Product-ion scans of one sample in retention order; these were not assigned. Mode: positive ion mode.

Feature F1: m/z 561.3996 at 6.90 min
m/e: 129.992, 189.135, 220.943, 272.940, 285.163, 288.923, 336.849, 338.224, 362.835, 372.889, 372.950, 397.180, 399.846, 403.815, 404.179, 405.164, 407.901, 414.840, 419.355, 424.830, 425.355, 428.823, 428.860, 429.342, 434.193, 434.819, 434.927, 439.484, 442.493, 472.158, 498.159, 498.795, 499.244, 533.386, 559.159, 561.401
height: 77, 53, 65, 64, 54, 120, 67, 59, 78, 55, 57, 50, 43, 43, 47, 57, 68, 58, 52, 54, 52, 69, 65, 58, 64, 57, 54, 55, 76, 59, 48, 76, 44, 50, 48, 999

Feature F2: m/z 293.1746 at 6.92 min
m/e: 97.992, 102.926, 115.039, 118.920, 134.944, 136.933, 137.939, 154.943, 162.945, 164.961, 170.965, 171.969, 172.951, 175.951, 180.957, 184.067, 190.976, 192.961, 198.132, 198.970, 200.949, 202.940, 209.931, 215.890, 220.884, 224.898, 225.026, 225.956, 231.088, 240.902, 253.942, 258.895, 262.916, 267.929, 273.140
height: 168, 401, 193, 519, 236, 999, 143, 394, 179, 161, 147, 47, 265, 179, 354, 75, 218, 115, 132, 229, 215, 125, 115, 229, 200, 211, 147, 97, 175, 147, 129, 190, 218, 161, 150

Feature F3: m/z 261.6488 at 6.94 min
m/e: 100.990, 102.035, 130.997, 132.084, 133.982, 143.998, 145.002, 154.944, 172.920, 172.949, 180.911, 180.950, 189.981, 190.937, 192.964, 194.932, 195.919, 198.940, 200.927, 201.942, 203.155, 212.912, 214.923, 218.944, 221.088, 221.147, 221.192, 223.959, 231.085, 236.918, 236.947, 237.942, 244.856, 254.964, 256.955, 260.103
height: 231, 250, 259, 185, 314, 268, 254, 176, 259, 166, 259, 287, 245, 254, 227, 333, 278, 194, 199, 278, 166, 208, 217, 661, 190, 194, 254, 227, 171, 166, 999, 301, 213, 971, 227, 171

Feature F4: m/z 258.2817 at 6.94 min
m/e: 110.072, 132.931, 133.982, 140.956, 140.989, 143.003, 144.908, 158.926, 167.038, 169.928, 173.945, 177.064, 177.979, 178.997, 180.900, 194.912, 197.933, 198.924, 199.920, 200.927, 210.898, 210.930, 212.920, 214.923, 216.928, 218.939, 221.274, 234.941, 235.942, 236.949, 242.936, 248.944, 251.958, 252.970, 254.951, 255.963
height: 314, 298, 572, 370, 435, 491, 620, 322, 282, 322, 540, 210, 379, 370, 314, 733, 540, 346, 427, 709, 387, 282, 306, 467, 459, 999, 362, 830, 628, 814, 588, 467, 354, 314, 758, 298

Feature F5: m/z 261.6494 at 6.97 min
m/e: 134.944, 135.002, 136.942, 139.035, 141.010, 143.999, 144.021, 149.012, 149.133, 152.951, 161.961, 170.926, 172.959, 180.950, 186.976, 194.904, 200.926, 202.920, 203.914, 204.030, 204.932, 218.937, 219.932, 220.934, 222.941, 226.932, 232.916, 233.895, 236.950, 236.986, 237.947, 238.953, 244.934, 254.961, 255.961, 260.139
height: 274, 325, 188, 254, 208, 218, 137, 223, 375, 254, 264, 360, 167, 203, 279, 284, 375, 264, 233, 218, 279, 745, 203, 294, 203, 142, 66, 309, 999, 238, 157, 294, 162, 172, 289, 274

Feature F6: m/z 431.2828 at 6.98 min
m/e: 102.067, 125.004, 151.069, 236.970, 241.969, 246.991, 258.034, 285.177, 294.901, 295.205, 295.896, 311.296, 312.298, 314.209, 314.301, 322.822, 331.773, 339.231, 341.147, 342.862, 357.246, 369.882, 370.887, 376.301, 386.277, 389.242, 403.220, 413.811, 419.257, 422.863, 424.732, 426.234, 428.784, 429.264, 429.321, 431.281
height: 91, 81, 104, 74, 95, 70, 69, 69, 82, 119, 70, 313, 122, 99, 77, 75, 67, 93, 70, 73, 67, 128, 139, 69, 84, 70, 93, 95, 84, 78, 70, 81, 110, 70, 891, 999

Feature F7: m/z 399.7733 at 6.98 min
m/e: 101.026, 124.997, 135.120, 159.054, 181.032, 184.067, 237.237, 264.150, 283.261, 297.353, 311.200, 312.877, 319.192, 320.912, 321.214, 322.216, 330.404, 331.124, 331.214, 336.893, 337.116, 337.840, 338.894, 339.223, 340.229, 342.859, 348.873, 354.875, 357.231, 359.118, 360.870, 362.873, 369.029, 369.277, 370.268, 379.772
height: 226, 176, 226, 191, 244, 321, 173, 265, 321, 184, 208, 240, 208, 176, 522, 402, 205, 194, 184, 194, 230, 230, 194, 999, 346, 208, 208, 395, 176, 198, 176, 208, 226, 187, 212, 247

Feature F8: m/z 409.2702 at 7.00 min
m/e: 135.002, 184.067, 220.937, 283.854, 288.899, 289.681, 295.199, 299.908, 303.254, 303.309, 307.884, 313.208, 319.199, 321.201, 322.400, 324.892, 329.880, 331.217, 333.700, 336.163, 337.130, 337.379, 341.879, 350.876, 352.871, 356.362, 367.211, 368.884, 369.224, 370.884, 371.157, 371.230, 372.255, 388.895, 406.768, 409.271
height: 234, 246, 222, 317, 238, 262, 266, 313, 218, 281, 254, 472, 222, 285, 246, 254, 365, 559, 321, 222, 258, 262, 301, 278, 341, 218, 254, 317, 230, 484, 222, 226, 254, 428, 234, 999

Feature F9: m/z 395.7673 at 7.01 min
m/e: 161.028, 162.943, 171.111, 186.927, 214.976, 219.057, 247.047, 248.953, 251.036, 255.000, 286.193, 292.894, 293.948, 294.914, 297.899, 313.208, 315.183, 315.346, 318.894, 320.399, 328.388, 328.883, 335.003, 344.135, 355.859, 357.234, 366.879, 366.914, 368.998, 372.778, 373.781, 377.915, 378.273, 387.283, 389.236, 393.204
height: 323, 310, 385, 323, 366, 323, 316, 385, 298, 354, 410, 329, 521, 335, 379, 596, 360, 422, 428, 366, 484, 348, 484, 329, 416, 335, 335, 459, 391, 329, 385, 304, 354, 422, 310, 999

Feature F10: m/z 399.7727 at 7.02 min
m/e: 93.071, 125.001, 146.983, 153.020, 180.967, 181.040, 199.080, 223.030, 250.267, 260.158, 263.892, 288.869, 295.194, 299.190, 299.894, 310.176, 311.200, 311.874, 313.205, 314.205, 321.213, 331.889, 332.227, 332.906, 337.203, 339.226, 340.226, 349.211, 350.921, 354.880, 357.154, 357.228, 358.213, 370.272, 387.769, 392.908
height: 222, 189, 292, 201, 201, 171, 174, 168, 165, 186, 146, 152, 393, 158, 174, 186, 161, 161, 158, 338, 490, 204, 244, 195, 168, 999, 332, 177, 149, 350, 165, 219, 155, 165, 192, 235

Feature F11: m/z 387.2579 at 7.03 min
m/e: 120.078, 140.916, 180.957, 198.965, 210.968, 259.087, 269.109, 272.933, 278.907, 288.101, 288.913, 295.202, 300.932, 308.905, 313.206, 313.870, 316.853, 319.391, 320.153, 325.330, 325.987, 329.887, 330.932, 331.211, 337.163, 338.934, 340.236, 347.135, 348.843, 355.067, 356.077, 360.874, 385.187, 385.294, 385.752, 387.254
height: 731, 556, 546, 433, 422, 536, 556, 577, 628, 659, 453, 968, 566, 711, 608, 433, 556, 453, 474, 639, 628, 628, 649, 474, 721, 577, 453, 762, 669, 505, 731, 536, 773, 999, 679, 937

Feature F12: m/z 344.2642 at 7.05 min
m/e: 95.086, 97.008, 99.027, 101.042, 102.043, 105.009, 107.083, 109.100, 116.052, 123.117, 125.148, 147.024, 158.931, 162.938, 182.188, 185.138, 195.914, 198.909, 204.932, 205.902, 213.918, 219.216, 240.270, 241.272, 245.863, 247.241, 252.264, 254.923, 264.927, 282.909, 294.088, 298.258, 299.265, 300.273, 340.394, 344.267
height: 129, 140, 123, 123, 131, 185, 157, 355, 157, 134, 148, 129, 137, 145, 126, 129, 126, 137, 143, 143, 148, 185, 999, 271, 179, 154, 143, 151, 160, 196, 140, 473, 243, 151, 193, 126

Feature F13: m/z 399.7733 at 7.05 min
m/e: 116.073, 135.002, 187.153, 264.160, 264.905, 279.099, 293.869, 295.200, 304.923, 310.109, 312.885, 313.209, 321.214, 322.213, 327.876, 330.900, 331.215, 331.245, 337.209, 339.221, 340.232, 341.004, 341.063, 341.225, 342.748, 343.220, 351.663, 356.900, 357.241, 362.918, 369.273, 372.843, 378.263, 382.453, 388.879, 393.176
height: 265, 312, 333, 260, 260, 250, 370, 708, 333, 317, 291, 343, 999, 453, 328, 375, 302, 349, 323, 770, 406, 276, 255, 458, 333, 260, 302, 307, 557, 250, 297, 260, 666, 333, 302, 286

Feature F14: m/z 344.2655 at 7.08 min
m/e: 91.063, 96.083, 99.022, 111.116, 112.991, 135.035, 136.931, 142.957, 163.148, 175.112, 186.805, 201.912, 205.893, 211.089, 213.042, 214.919, 219.045, 236.930, 238.259, 239.037, 240.273, 241.275, 242.923, 252.266, 253.278, 254.928, 256.218, 259.122, 266.907, 273.249, 280.881, 298.260, 321.889, 321.939, 332.803, 342.247
height: 716, 519, 401, 850, 401, 378, 409, 496, 496, 346, 315, 433, 417, 322, 401, 543, 448, 433, 456, 307, 999, 818, 433, 433, 472, 433, 511, 362, 574, 433, 385, 795, 354, 472, 543, 315

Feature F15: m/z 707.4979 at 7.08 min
m/e: 107.967, 113.133, 135.076, 184.075, 185.073, 366.331, 376.902, 419.233, 420.326, 429.210, 438.208, 440.812, 480.925, 494.820, 502.781, 506.778, 514.401, 522.430, 529.784, 545.785, 560.741, 563.522, 564.546, 564.787, 572.670, 577.309, 578.716, 588.770, 591.756, 617.903, 621.733, 632.263, 641.091, 658.175, 671.708, 707.498
height: 59, 62, 64, 212, 75, 51, 35, 52, 75, 61, 33, 75, 44, 35, 33, 56, 36, 57, 51, 48, 43, 35, 51, 58, 32, 46, 74, 40, 54, 37, 35, 48, 33, 44, 68, 999

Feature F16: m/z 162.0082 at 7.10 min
m/e: 91.055, 97.959, 105.056, 116.930, 120.065, 123.951, 133.083, 133.975, 134.097, 134.944, 135.105, 140.962, 142.984, 145.071, 146.087, 149.120, 152.961, 158.973
height: 474, 576, 466, 152, 322, 390, 576, 144, 474, 517, 999, 567, 483, 457, 398, 500, 381, 364

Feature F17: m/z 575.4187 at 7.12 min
m/e: 104.110, 146.983, 174.152, 178.119, 269.985, 273.288, 279.246, 300.919, 304.881, 339.231, 353.255, 381.998, 385.186, 390.867, 393.859, 397.712, 410.062, 418.834, 429.346, 429.866, 433.878, 434.321, 443.180, 457.258, 458.843, 465.371, 472.396, 476.809, 478.323, 487.230, 488.791, 505.815, 530.293, 532.761, 554.388, 575.417
height: 19, 15, 24, 18, 18, 22, 20, 15, 16, 16, 17, 18, 18, 20, 16, 23, 17, 16, 20, 21, 17, 26, 16, 16, 23, 20, 19, 24, 16, 18, 15, 17, 19, 15, 20, 999

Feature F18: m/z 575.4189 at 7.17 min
m/e: 184.078, 194.932, 209.078, 261.177, 264.280, 282.916, 308.905, 318.226, 354.329, 354.876, 382.294, 386.191, 394.831, 403.887, 415.083, 428.930, 442.861, 445.315, 459.333, 460.370, 475.962, 485.177, 495.152, 496.216, 500.307, 504.818, 507.832, 509.789, 518.797, 526.793, 530.128, 532.789, 553.086, 566.235, 573.414, 575.419
height: 210, 58, 62, 46, 41, 42, 32, 41, 38, 48, 43, 66, 49, 35, 61, 59, 55, 51, 37, 40, 47, 48, 49, 54, 54, 40, 53, 65, 43, 32, 40, 42, 48, 38, 45, 999

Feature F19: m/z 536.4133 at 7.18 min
m/e: 104.107, 105.113, 166.062, 174.152, 181.088, 184.077, 189.088, 222.190, 275.854, 281.125, 288.199, 296.698, 300.874, 302.294, 305.166, 313.215, 317.204, 330.903, 342.940, 357.155, 378.912, 388.906, 393.835, 395.912, 410.796, 415.833, 416.814, 441.225, 450.301, 458.979, 476.219, 477.992, 500.009, 533.399, 534.406, 536.406
height: 999, 216, 177, 195, 169, 489, 294, 311, 203, 277, 177, 221, 277, 203, 199, 251, 212, 186, 173, 186, 246, 216, 212, 195, 182, 182, 212, 272, 173, 203, 169, 290, 190, 272, 346, 281

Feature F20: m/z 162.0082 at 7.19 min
m/e: 94.069, 101.949, 103.913, 120.081, 124.977, 133.980, 134.096, 135.106, 136.998, 138.030, 138.950, 140.027, 144.990, 148.107
height: 371, 392, 364, 392, 564, 328, 706, 999, 121, 307, 114, 385, 78, 171

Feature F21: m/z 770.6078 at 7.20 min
m/e: 115.089, 145.069, 184.074, 271.118, 337.276, 338.063, 361.278, 511.387, 512.322, 518.852, 563.530, 577.520, 577.768, 605.539, 627.528, 628.539, 631.628, 640.285, 660.848, 674.553, 680.781, 684.837, 685.764, 709.531, 711.746, 714.611, 723.122, 723.507, 723.775, 746.242, 756.547, 760.604, 768.108, 768.543, 768.603, 770.610
height: 176, 222, 999, 357, 147, 222, 172, 260, 147, 206, 155, 134, 239, 185, 151, 243, 130, 197, 172, 231, 105, 113, 243, 273, 176, 143, 139, 122, 122, 160, 243, 185, 189, 239, 273, 479

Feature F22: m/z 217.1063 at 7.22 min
m/e: 140.963, 142.076, 144.040, 156.957, 158.976, 170.965, 175.972, 183.954, 192.972, 199.935, 200.949, 212.920
height: 545, 400, 291, 291, 418, 454, 390, 636, 254, 54, 999, 509

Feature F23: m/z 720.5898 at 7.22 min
m/e: 166.062, 173.135, 184.075, 185.076, 211.129, 226.947, 326.066, 329.240, 380.347, 419.331, 435.160, 450.889, 453.822, 460.268, 485.782, 491.263, 496.357, 505.730, 542.781, 562.806, 566.790, 577.516, 578.517, 579.516, 582.817, 585.067, 589.244, 594.773, 598.848, 629.119, 633.325, 636.755, 645.720, 716.810, 717.580, 720.591
height: 34, 39, 999, 160, 52, 35, 50, 44, 47, 38, 38, 57, 33, 50, 64, 36, 46, 49, 42, 42, 33, 38, 151, 36, 70, 39, 38, 61, 51, 39, 46, 33, 34, 39, 45, 59

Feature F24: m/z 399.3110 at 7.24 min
m/e: 98.984, 121.105, 125.001, 154.947, 162.951, 181.032, 184.073, 217.109, 219.924, 224.892, 224.922, 227.103, 228.094, 240.207, 245.065, 254.879, 258.111, 262.129, 285.120, 292.159, 313.207, 314.212, 317.222, 321.213, 322.216, 331.081, 331.221, 333.159, 337.386, 339.223, 340.368, 349.221, 358.285, 359.876, 381.889, 399.312
height: 47, 41, 51, 36, 75, 42, 49, 45, 46, 41, 39, 37, 43, 52, 38, 44, 47, 37, 36, 39, 78, 40, 37, 170, 41, 53, 68, 38, 39, 92, 47, 49, 38, 40, 40, 999

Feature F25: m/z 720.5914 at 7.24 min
m/e: 104.108, 105.111, 184.075, 185.077, 186.080, 296.118, 339.282, 345.177, 382.831, 388.914, 427.291, 429.297, 434.848, 437.196, 527.345, 552.786, 565.180, 572.661, 575.465, 577.529, 580.551, 586.763, 598.979, 601.769, 608.240, 608.760, 627.708, 630.723, 641.772, 652.052, 664.727, 680.708, 690.086, 717.626, 718.441, 720.594
height: 43, 53, 999, 174, 49, 51, 32, 34, 32, 33, 34, 57, 38, 39, 46, 36, 33, 41, 48, 106, 44, 82, 45, 35, 36, 39, 46, 56, 50, 41, 42, 32, 36, 53, 34, 65

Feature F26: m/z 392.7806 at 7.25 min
m/e: 113.133, 126.030, 133.086, 158.961, 166.064, 222.089, 238.898, 275.120, 279.169, 285.869, 291.884, 294.901, 295.198, 303.233, 312.845, 313.219, 317.229, 320.021, 321.015, 321.211, 331.171, 331.217, 336.860, 339.226, 340.218, 341.266, 344.984, 346.887, 356.870, 359.880, 364.326, 367.146, 372.251, 381.275, 390.285, 390.890
height: 467, 614, 486, 422, 568, 687, 678, 467, 449, 641, 467, 541, 513, 431, 458, 586, 495, 541, 586, 504, 614, 889, 495, 999, 559, 641, 458, 568, 431, 596, 440, 504, 440, 550, 431, 550

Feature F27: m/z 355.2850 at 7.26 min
m/e: 101.040, 118.920, 122.106, 177.119, 183.981, 184.075, 194.912, 198.098, 204.932, 230.904, 230.934, 248.956, 251.913, 258.885, 269.946, 270.885, 270.915, 276.893, 280.864, 280.904, 282.916, 290.858, 294.856, 294.911, 296.896, 309.927, 312.916, 313.197, 329.912, 338.172, 348.405, 355.282
height: 205, 221, 221, 200, 315, 510, 216, 294, 231, 231, 305, 258, 221, 231, 379, 242, 279, 268, 247, 342, 389, 263, 247, 142, 300, 252, 189, 258, 337, 200, 147, 999

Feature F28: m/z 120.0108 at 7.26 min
m/e: 103.052, 106.070, 107.076
height: 453, 999, 539

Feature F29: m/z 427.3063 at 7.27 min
m/e: 118.920, 124.999, 136.928, 153.028, 162.951, 163.029, 164.029, 166.057, 181.072, 181.954, 198.968, 251.124, 256.916, 264.281, 265.144, 265.248, 271.164, 292.915, 295.188, 311.312, 321.212, 321.811, 322.972, 329.890, 334.796, 337.927, 339.221, 340.361, 343.906, 357.193, 357.234, 371.230, 382.897, 392.368, 414.402, 419.255
height: 313, 566, 426, 380, 353, 333, 493, 340, 386, 440, 333, 380, 426, 326, 500, 333, 380, 320, 333, 420, 460, 340, 306, 466, 360, 326, 999, 326, 380, 360, 320, 373, 393, 380, 320, 333

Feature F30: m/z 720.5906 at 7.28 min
m/e: 104.116, 123.047, 125.005, 144.078, 149.131, 164.006, 184.075, 185.075, 186.082, 191.188, 224.952, 245.087, 339.286, 344.996, 364.273, 460.217, 465.354, 493.798, 543.166, 554.814, 561.057, 564.754, 577.516, 578.522, 579.545, 597.704, 605.225, 611.828, 638.207, 661.462, 681.503, 681.799, 689.057, 697.394, 701.583, 702.754
height: 78, 54, 82, 91, 70, 68, 999, 167, 66, 57, 49, 85, 54, 65, 71, 54, 49, 49, 52, 51, 65, 67, 121, 83, 65, 73, 57, 51, 62, 83, 80, 57, 62, 54, 62, 63

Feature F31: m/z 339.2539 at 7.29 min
m/e: 140.956, 162.920, 180.973, 198.970, 200.994, 207.903, 208.969, 213.886, 224.913, 232.895, 235.130, 238.877, 242.923, 243.945, 261.096, 263.821, 265.141, 267.047, 267.200, 269.795, 290.111, 290.909, 296.913, 297.899, 308.919, 312.951, 313.201, 316.113, 316.935, 321.939, 330.900
height: 539, 513, 712, 504, 547, 417, 191, 487, 443, 339, 469, 321, 756, 313, 625, 504, 434, 356, 339, 356, 460, 408, 434, 999, 191, 374, 391, 460, 122, 339, 391

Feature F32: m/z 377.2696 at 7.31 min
m/e: 142.972, 162.948, 162.968, 178.912, 185.138, 218.898, 232.947, 251.187, 256.139, 256.888, 260.877, 261.852, 265.099, 276.890, 282.919, 288.892, 292.906, 294.902, 310.923, 312.904, 313.204, 313.909, 320.203, 328.930, 329.887, 330.918, 331.226, 332.912, 336.884, 337.192, 338.872, 340.868, 356.876, 358.228, 363.760, 374.886
height: 277, 271, 231, 300, 237, 266, 393, 341, 323, 231, 318, 358, 277, 676, 254, 306, 999, 450, 318, 468, 254, 277, 243, 433, 312, 260, 635, 283, 283, 399, 266, 248, 294, 254, 260, 243

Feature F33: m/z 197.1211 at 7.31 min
m/e: 95.085, 95.098, 97.991, 98.972, 110.103, 120.849, 125.965, 131.004, 134.944, 138.069, 138.950, 138.969, 139.959, 140.960, 141.955, 144.932, 152.052, 154.959, 156.964, 158.970, 159.966, 163.072, 168.965, 174.974, 175.971, 176.980, 178.154, 178.986, 181.989, 184.100, 184.957, 194.904, 194.998
height: 272, 264, 168, 248, 172, 152, 212, 160, 228, 280, 440, 232, 264, 396, 236, 168, 136, 200, 999, 388, 252, 108, 40, 815, 208, 372, 64, 188, 232, 248, 260, 196, 144

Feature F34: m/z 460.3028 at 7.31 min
m/e: 149.138, 157.020, 165.091, 174.151, 175.159, 223.966, 228.085, 283.154, 289.150, 294.945, 309.128, 313.085, 325.311, 328.706, 330.889, 331.236, 332.371, 339.226, 340.214, 341.235, 361.206, 364.881, 371.226, 380.774, 396.839, 400.375, 414.856, 417.228, 420.232, 421.265, 439.538, 448.243, 450.715, 456.221, 458.317, 458.422
height: 250, 185, 228, 344, 217, 199, 174, 185, 181, 185, 199, 192, 214, 185, 181, 192, 214, 195, 174, 188, 224, 177, 279, 221, 185, 217, 203, 195, 177, 206, 177, 264, 232, 199, 199, 999

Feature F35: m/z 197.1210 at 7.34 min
m/e: 94.943, 106.023, 112.989, 116.930, 121.030, 125.965, 134.102, 134.944, 138.950, 139.933, 140.944, 140.962, 141.953, 149.014, 150.957, 152.956, 156.964, 157.959, 158.975, 168.967, 170.056, 170.121, 170.959, 174.973, 175.977, 176.981, 179.999, 180.109, 181.155, 185.054, 192.983
height: 251, 221, 177, 330, 231, 79, 197, 221, 999, 379, 310, 458, 221, 148, 492, 187, 659, 276, 537, 197, 359, 310, 217, 930, 812, 792, 325, 167, 167, 187, 285

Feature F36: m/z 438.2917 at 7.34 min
m/e: 154.120, 201.966, 204.078, 220.934, 221.129, 230.931, 232.079, 239.157, 264.244, 264.947, 296.201, 314.883, 315.873, 319.202, 321.219, 325.129, 329.208, 337.188, 339.220, 340.225, 353.326, 359.876, 361.237, 362.384, 367.150, 371.269, 381.275, 403.311, 405.785, 410.893, 415.188, 417.784, 418.296, 433.215, 435.766, 438.288
height: 353, 369, 428, 521, 420, 386, 403, 462, 369, 369, 369, 395, 454, 755, 361, 411, 369, 495, 755, 361, 580, 437, 378, 462, 361, 495, 403, 369, 512, 411, 403, 386, 495, 369, 470, 999

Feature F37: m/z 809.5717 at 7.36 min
m/e: 102.055, 104.106, 146.982, 184.074, 185.082, 186.076, 207.998, 229.078, 390.135, 419.009, 434.674, 495.759, 504.344, 506.357, 526.331, 552.356, 601.744, 603.542, 625.516, 659.519, 659.652, 680.505, 682.532, 709.661, 712.740, 721.346, 732.674, 742.542, 748.559, 749.516, 750.526, 752.682, 766.509, 795.727, 805.595, 809.563
height: 101, 90, 257, 999, 200, 101, 271, 103, 82, 78, 82, 105, 93, 99, 101, 80, 122, 92, 189, 109, 114, 90, 103, 109, 97, 82, 92, 86, 86, 196, 99, 103, 99, 97, 99, 429

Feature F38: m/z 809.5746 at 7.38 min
m/e: 139.058, 146.978, 184.076, 185.073, 207.999, 209.997, 222.134, 224.114, 293.109, 319.270, 339.293, 474.370, 504.339, 526.326, 529.253, 534.881, 564.536, 564.763, 578.788, 604.564, 605.558, 614.588, 625.535, 638.735, 665.625, 665.985, 682.750, 709.068, 744.774, 749.520, 749.579, 750.519, 751.518, 764.467, 783.591, 809.574
height: 58, 55, 999, 105, 72, 51, 60, 56, 63, 61, 58, 62, 58, 72, 55, 51, 71, 52, 70, 57, 58, 53, 137, 75, 52, 56, 69, 58, 76, 81, 56, 61, 70, 58, 67, 195

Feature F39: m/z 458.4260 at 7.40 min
m/e: 98.101, 114.087, 141.962, 156.142, 174.152, 175.150, 240.899, 246.900, 249.261, 258.047, 271.088, 295.210, 297.270, 301.091, 302.845, 313.204, 315.997, 316.860, 319.181, 321.219, 322.214, 324.907, 325.312, 327.314, 331.222, 338.923, 339.862, 345.219, 346.217, 349.245, 370.874, 385.280, 390.867, 392.320, 428.497, 442.204
height: 386, 329, 278, 828, 746, 392, 297, 266, 341, 348, 379, 329, 310, 493, 272, 329, 285, 322, 285, 329, 335, 335, 999, 360, 715, 493, 360, 525, 297, 278, 360, 348, 341, 354, 480, 373

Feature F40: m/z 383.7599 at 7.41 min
m/e: 123.040, 162.093, 223.997, 226.053, 237.102, 278.900, 295.197, 296.194, 297.178, 303.677, 303.815, 312.884, 313.210, 322.944, 329.898, 330.932, 331.227, 333.221, 338.227, 341.136, 344.190, 345.010, 345.118, 348.201, 355.135, 358.884, 360.250, 363.252, 368.303, 372.289, 374.297, 378.896, 381.333
height: 448, 574, 700, 655, 505, 655, 930, 425, 494, 850, 459, 528, 850, 689, 999, 562, 586, 448, 425, 539, 436, 574, 609, 482, 781, 517, 562, 436, 471, 700, 643, 505, 517

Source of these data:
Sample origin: Homo sapiens
Mass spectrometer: maXis
Method: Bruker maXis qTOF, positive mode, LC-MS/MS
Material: sputum
Clinical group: cystic fibrosis
Extract: ethyl acetate then methanol
Project: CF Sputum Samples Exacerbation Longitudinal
